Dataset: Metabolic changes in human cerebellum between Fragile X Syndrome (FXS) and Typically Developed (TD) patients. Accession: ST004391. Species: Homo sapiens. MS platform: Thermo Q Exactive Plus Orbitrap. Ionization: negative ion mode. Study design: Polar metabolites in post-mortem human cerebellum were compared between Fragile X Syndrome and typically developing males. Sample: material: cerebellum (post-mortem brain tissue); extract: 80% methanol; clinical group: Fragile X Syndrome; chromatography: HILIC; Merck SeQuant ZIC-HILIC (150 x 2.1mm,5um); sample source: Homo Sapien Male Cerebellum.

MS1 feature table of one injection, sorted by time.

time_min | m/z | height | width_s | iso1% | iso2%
2.94 | 187.062 | 7.7e4 | 6 | - | -
2.94 | 263.104 | 7.7e4 | 41 | - | -
2.94 | 165.077 | 7.0e4 | 7 | - | -
2.94 | 202.073 | 6.9e4 | 6 | - | -
2.94 | 200.094 | 6.6e4 | 12 | - | -
2.94 | 212.094 | 5.8e4 | 4 | - | -
2.94 | 183.067 | 5.5e4 | 6 | - | -
2.94 | 203.093 | 5.2e4 | 6 | - | -
2.94 | 204.089 | 4.6e4 | 4 | - | -
2.94 | 176.082 | 3.7e4 | 4 | - | -
2.94 | 119.024 | 3.5e4 | 6 | - | -
2.94 | 239.105 | 3.2e4 | 4 | - | -
2.94 | 255.100 | 3.0e4 | 4 | - | -
2.94 | 229.084 | 2.9e4 | 4 | - | -
2.94 | 242.104 | 2.9e4 | 4 | - | -
2.94 | 241.084 | 2.5e4 | 4 | - | -
2.94 | 226.109 | 2.5e4 | 3 | - | -
2.94 | 252.101 | 2.5e4 | 4 | - | -
2.94 | 126.055 | 2.4e4 | 12 | - | -
2.94 | 213.149 | 2.3e4 | 35 | - | -
2.94 | 267.100 | 2.3e4 | 4 | - | -
2.97 | 82.029 | 1.3e5 | 32 | - | -
2.97 | 215.140 | 8.9e4 | 53 | - | -
2.97 | 709.019 | 3.1e4 | 12 | - | -
3.02 | 188.092 | 6.8e4 | 35 | - | -
3.04 | 276.001 | 1.8e5 | 9 | 9 | 10
3.04 | 233.097 | 3.5e4 | 47 | - | -
3.07 | 137.060 | 3.4e4 | 64 | - | -
3.07 | 142.050 | 2.7e4 | 39 | - | -
3.09 | 183.967 | 4.5e4 | 155 | - | -
3.09 | 130.050 | 2.4e4 | 31 | - | -
3.09 | 200.173 | 2.4e4 | 23 | - | -
3.09 | 148.043 | 2.3e4 | 12 | - | -
3.09 | 122.032 | 2.2e4 | 29 | - | -
3.11 | 199.097 | 2.4e4 | 15 | - | -
3.14 | 207.139 | 2.8e4 | 26 | - | -
3.16 | 192.050 | 4.5e4 | 29 | - | -
3.16 | 158.081 | 3.2e4 | 20 | - | -
3.16 | 169.086 | 2.3e4 | 7 | - | -
3.16 | 139.050 | 2.3e4 | 15 | - | -
3.19 | 101.060 | 1.4e5 | 152 | - | -
3.19 | 146.071 | 3.6e4 | 9 | - | -
3.19 | 188.035 | 2.9e4 | 18 | - | -
3.19 | 195.905 | 2.8e4 | 48 | - | -
3.19 | 166.061 | 2.7e4 | 7 | - | -
3.19 | 124.001 | 2.6e4 | 20 | - | -
3.19 | 108.055 | 2.5e4 | 4 | - | -
3.19 | 116.071 | 2.5e4 | 56 | - | -
3.21 | 138.019 | 3.4e4 | 25 | - | -
3.21 | 152.071 | 2.6e4 | 20 | - | -
3.24 | 444.199 | 2.4e4 | 15 | - | -
3.26 | 243.899 | 3.4e4 | 25 | - | -
3.26 | 162.913 | 3.3e4 | 92 | - | -
3.26 | 85.998 | 3.0e4 | 47 | - | -
3.26 | 170.081 | 2.5e4 | 29 | - | -
3.28 | 289.980 | 3.5e4 | 32 | - | -
3.31 | 260.024 | 7.4e4 | 10 | 8 | -
3.31 | 97.028 | 2.8e4 | 10 | - | -
3.33 | 151.050 | 1.1e5 | 7 | - | -
3.33 | 235.109 | 7.6e4 | 54 | - | -
3.36 | 99.044 | 3.0e4 | 6 | - | -
3.36 | 265.120 | 7.7e4 | 59 | - | -
3.38 | 708.350 | 3.6e4 | 13 | - | -
3.38 | 137.060 | 3.0e4 | 6 | - | -
3.41 | 91.021 | 2.0e5 | 48 | - | -
3.41 | 101.060 | 1.6e5 | 12 | - | -
3.41 | 918.485 | 1.4e5 | 20 | - | -
3.41 | 131.035 | 7.1e4 | 6 | - | -
3.41 | 200.173 | 2.5e4 | 53 | - | -
3.41 | 74.989 | 2.4e4 | 13 | - | -
3.43 | 151.050 | 2.2e5 | 10 | 7 | -
3.43 | 918.986 | 7.0e4 | 20 | - | -
3.43 | 134.046 | 5.1e4 | 15 | - | -
3.43 | 718.029 | 3.6e4 | 13 | - | -
3.43 | 926.486 | 3.0e4 | 7 | 135 | -
3.43 | 248.079 | 2.4e4 | 10 | - | -
3.46 | 125.035 | 9.4e4 | 15 | - | -
3.46 | 301.050 | 6.6e4 | 24 | 26 | -
3.46 | 321.019 | 3.4e4 | 20 | - | -
3.46 | 150.055 | 2.7e4 | 12 | - | -
3.46 | 186.114 | 2.4e4 | 25 | - | -
3.46 | 111.044 | 2.3e4 | 23 | - | -
3.48 | 157.051 | 2.0e5 | 7 | - | -
3.48 | 163.062 | 2.0e5 | 9 | - | -
3.48 | 150.066 | 1.8e5 | 12 | - | -
3.48 | 82.029 | 1.7e5 | 7 | - | -
3.48 | 122.035 | 1.6e5 | 6 | - | -
3.48 | 105.045 | 1.5e5 | 9 | - | -
3.48 | 124.051 | 1.4e5 | 6 | - | -
3.48 | 133.051 | 1.4e5 | 12 | - | -
3.48 | 107.024 | 1.4e5 | 7 | - | -
3.48 | 175.062 | 1.4e5 | 6 | - | -
3.48 | 82.040 | 1.3e5 | 13 | - | -
3.48 | 147.067 | 1.3e5 | 7 | - | -
3.48 | 111.055 | 1.1e5 | 6 | - | -
3.48 | 138.066 | 1.1e5 | 9 | - | -
3.48 | 110.035 | 1.1e5 | 6 | - | -
3.48 | 99.019 | 1.0e5 | 10 | - | -
3.48 | 149.046 | 9.9e4 | 6 | - | -
3.48 | 95.024 | 8.9e4 | 6 | - | -
3.48 | 172.062 | 8.7e4 | 9 | - | -
3.48 | 176.038 | 8.2e4 | 18 | - | -
3.48 | 108.019 | 8.2e4 | 6 | - | -
3.48 | 187.062 | 7.4e4 | 9 | - | -
3.48 | 97.039 | 6.9e4 | 9 | - | -
3.48 | 202.073 | 6.9e4 | 7 | - | -
3.48 | 161.046 | 6.4e4 | 10 | - | -
3.48 | 210.078 | 6.2e4 | 7 | - | -
3.48 | 216.089 | 6.0e4 | 6 | - | -
3.48 | 161.082 | 5.8e4 | 6 | - | -
3.48 | 134.071 | 5.7e4 | 10 | - | -
3.48 | 108.056 | 5.6e4 | 9 | - | -
3.48 | 165.077 | 5.3e4 | 6 | - | -
3.48 | 213.089 | 5.3e4 | 10 | - | -
3.48 | 123.019 | 5.2e4 | 13 | - | -
3.48 | 201.077 | 5.1e4 | 9 | - | -
3.48 | 225.089 | 5.0e4 | 9 | - | -
3.48 | 127.050 | 4.8e4 | 6 | - | -
3.48 | 164.082 | 4.8e4 | 4 | - | -
3.48 | 164.046 | 4.6e4 | 10 | - | -
3.48 | 100.039 | 4.5e4 | 20 | - | -
3.48 | 228.089 | 4.4e4 | 3 | - | -
3.48 | 179.057 | 4.1e4 | 4 | - | -
3.48 | 191.093 | 4.1e4 | 6 | - | -
3.48 | 96.055 | 4.0e4 | 9 | - | -
3.48 | 140.046 | 3.9e4 | 6 | - | -
3.48 | 152.046 | 3.8e4 | 7 | - | -
3.48 | 115.050 | 3.4e4 | 13 | - | -
3.48 | 112.039 | 3.3e4 | 79 | - | -
3.48 | 125.071 | 2.9e4 | 7 | - | -
3.48 | 230.105 | 2.8e4 | 7 | - | -
3.48 | 227.104 | 2.6e4 | 6 | - | -
3.48 | 139.050 | 2.5e4 | 10 | - | -
3.48 | 116.034 | 2.4e4 | 7 | - | -
3.48 | 226.073 | 2.3e4 | 6 | - | -
3.50 | 933.003 | 4.6e4 | 28 | - | -
3.53 | 203.049 | 4.5e4 | 23 | - | -
3.53 | 139.075 | 4.1e4 | 12 | - | -
3.53 | 709.019 | 2.9e4 | 10 | - | -
3.53 | 297.067 | 2.4e4 | 13 | - | -
3.55 | 222.096 | 3.2e4 | 25 | - | -
3.58 | 261.125 | 2.4e4 | 38 | - | -
3.60 | 129.029 | 4.0e4 | 10 | - | -
3.60 | 122.966 | 2.7e4 | 21 | - | -
3.60 | 274.120 | 2.6e4 | 25 | - | -
3.63 | 131.035 | 6.8e4 | 6 | - | -
3.63 | 708.350 | 3.7e4 | 22 | - | -
3.65 | 101.060 | 1.4e5 | 12 | - | -
3.65 | 96.055 | 2.4e4 | 6 | - | -
3.67 | 331.061 | 1.0e5 | 31 | - | -
3.67 | 279.135 | 7.7e4 | 37 | - | -
3.72 | 87.044 | 1.4e5 | 23 | - | -
3.72 | 82.960 | 2.3e4 | 6 | - | -
3.75 | 201.906 | 4.6e4 | 110 | - | -
3.75 | 191.057 | 2.7e4 | 12 | - | -
3.75 | 174.077 | 2.5e4 | 12 | - | -
3.75 | 718.028 | 2.3e4 | 6 | - | -
3.75 | 232.138 | 6.9e4 | 32 | 5 | -
3.77 | 131.035 | 1.7e5 | 7 | - | -
3.77 | 190.073 | 5.1e4 | 7 | - | -
3.77 | 301.131 | 4.8e4 | 32 | - | -
3.77 | 164.046 | 4.7e4 | 9 | - | -
3.77 | 161.082 | 4.0e4 | 10 | - | -
3.77 | 150.030 | 3.5e4 | 7 | - | -
3.77 | 162.078 | 3.5e4 | 6 | - | -
3.77 | 135.067 | 3.2e4 | 6 | - | -
3.77 | 169.123 | 3.2e4 | 83 | - | -
3.77 | 116.024 | 3.2e4 | 9 | - | -
3.77 | 115.050 | 2.9e4 | 18 | - | -
3.77 | 203.093 | 2.8e4 | 7 | - | -
3.77 | 146.054 | 2.6e4 | 6 | - | -
3.77 | 133.059 | 2.6e4 | 6 | - | -
3.77 | 214.073 | 2.5e4 | 9 | - | -
3.77 | 173.118 | 2.5e4 | 45 | - | -
3.77 | 139.050 | 2.4e4 | 10 | - | -
3.77 | 169.086 | 2.4e4 | 6 | - | -
3.77 | 255.100 | 2.2e4 | 7 | - | -
3.82 | 292.131 | 1.1e5 | 38 | 20 | -
3.82 | 134.922 | 3.2e4 | 38 | - | -
3.82 | 143.034 | 2.4e4 | 9 | - | -
3.83 | 351.029 | 2.9e4 | 35 | - | -
3.85 | 251.104 | 2.1e5 | 44 | - | -
3.85 | 152.046 | 5.0e4 | 22 | - | -
3.85 | 227.067 | 2.4e4 | 10 | - | -
3.87 | 121.028 | 2.0e5 | 35 | - | -
3.87 | 192.033 | 1.6e5 | 19 | - | -
3.87 | 112.984 | 1.1e5 | 191 | - | -
3.87 | 191.082 | 4.0e4 | 18 | - | -
3.87 | 291.959 | 3.7e4 | 16 | - | -
3.87 | 114.055 | 2.8e4 | 16 | - | -
3.89 | 212.002 | 1.8e5 | 10 | - | -
3.89 | 246.008 | 5.8e4 | 11 | 21 | -
3.89 | 160.051 | 5.7e4 | 6 | - | -
3.89 | 203.093 | 3.9e4 | 7 | - | -
3.89 | 224.094 | 3.2e4 | 6 | - | -
3.89 | 91.930 | 2.9e4 | 22 | - | -
3.89 | 243.100 | 2.7e4 | 6 | - | -
3.89 | 252.101 | 2.7e4 | 5 | - | -
3.89 | 229.084 | 2.4e4 | 4 | - | -
3.89 | 138.019 | 2.4e4 | 21 | - | -
